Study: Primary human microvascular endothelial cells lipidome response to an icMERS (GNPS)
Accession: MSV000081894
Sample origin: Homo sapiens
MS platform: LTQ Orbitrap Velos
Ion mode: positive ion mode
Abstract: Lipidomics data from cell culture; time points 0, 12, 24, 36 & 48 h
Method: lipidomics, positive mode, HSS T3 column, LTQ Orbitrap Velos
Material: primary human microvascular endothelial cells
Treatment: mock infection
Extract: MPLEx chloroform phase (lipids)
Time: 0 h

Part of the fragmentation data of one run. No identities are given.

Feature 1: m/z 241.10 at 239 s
mz	rel. int.
111.0839	76
123.1036	51
138.0353	62
139.1403	60
140.1809	60
159.0537	49
167.1058	58
181.1814	163
183.0768	108
195.2454	104
205.1402	129
209.1200	154
213.1796	47
223.1518	999
224.2036	47
226.8999	94

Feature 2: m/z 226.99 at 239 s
mz	rel. int.
58.0213	55
127.1713	60
144.9726	229
153.1929	60
163.1984	63
165.1559	81
167.2087	97
169.0809	509
181.1674	156
191.1594	230
195.1596	123
208.1746	301
209.1441	999
210.2068	150

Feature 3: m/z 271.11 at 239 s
mz	rel. int.
123.0411	111
125.0198	44
128.9529	999
137.0569	82
138.0650	75
139.0725	168
181.0826	92
183.0619	114
189.0504	52
197.0777	403
197.1139	201
271.1088	745

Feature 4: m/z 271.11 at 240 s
mz	rel. int.
113.0944	133
123.0859	209
125.1295	95
137.0626	233
138.1721	108
139.0818	479
140.1452	101
156.1510	107
171.1221	89
181.1983	192
183.1560	178
189.0816	89
197.0974	999
225.2452	111
235.2643	141
239.1560	123
253.1656	470
254.2698	260

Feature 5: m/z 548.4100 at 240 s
mz	rel. int.
171.1485	999
172.1520	620
173.1635	178
376.2576	47
377.2604	97

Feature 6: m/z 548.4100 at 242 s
mz	rel. int.
171.1339	999
172.1077	815
173.1158	600
376.2795	94
377.2381	146
531.3010	63

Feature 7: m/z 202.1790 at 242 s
mz	rel. int.
62.0920	136
102.0924	999
146.1540	170
185.1677	492

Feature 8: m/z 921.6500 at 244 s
mz	rel. int.
537.3372	537
549.1955	389
649.7076	600
665.3724	766
666.2499	792
747.0884	486
751.5060	594
786.0499	496
790.6091	382
796.6314	584
859.5645	391
868.3696	999
876.2559	475
877.4259	570
878.0320	733
885.4101	634
900.5609	467
911.9575	742

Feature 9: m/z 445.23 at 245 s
mz	rel. int.
181.1244	85
195.1502	251
197.2076	42
239.0918	47
253.1967	218
311.2357	65
313.2213	212
329.2453	48
341.1294	50
369.3257	44
371.3278	273
385.3112	224
387.3109	62
413.6571	112
415.0306	62
427.3062	194
429.0312	999
436.8000	133

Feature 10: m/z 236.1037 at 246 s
mz	rel. int.
97.0879	117
150.0308	15
160.0962	11
177.0549	16
178.0620	231
219.1010	240
236.1037	999

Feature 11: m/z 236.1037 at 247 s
mz	rel. int.
159.1281	222
178.1338	63
218.1369	232
219.1133	999

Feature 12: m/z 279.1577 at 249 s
mz	rel. int.
149.0288	202
205.0634	999
221.2141	55
261.1746	173
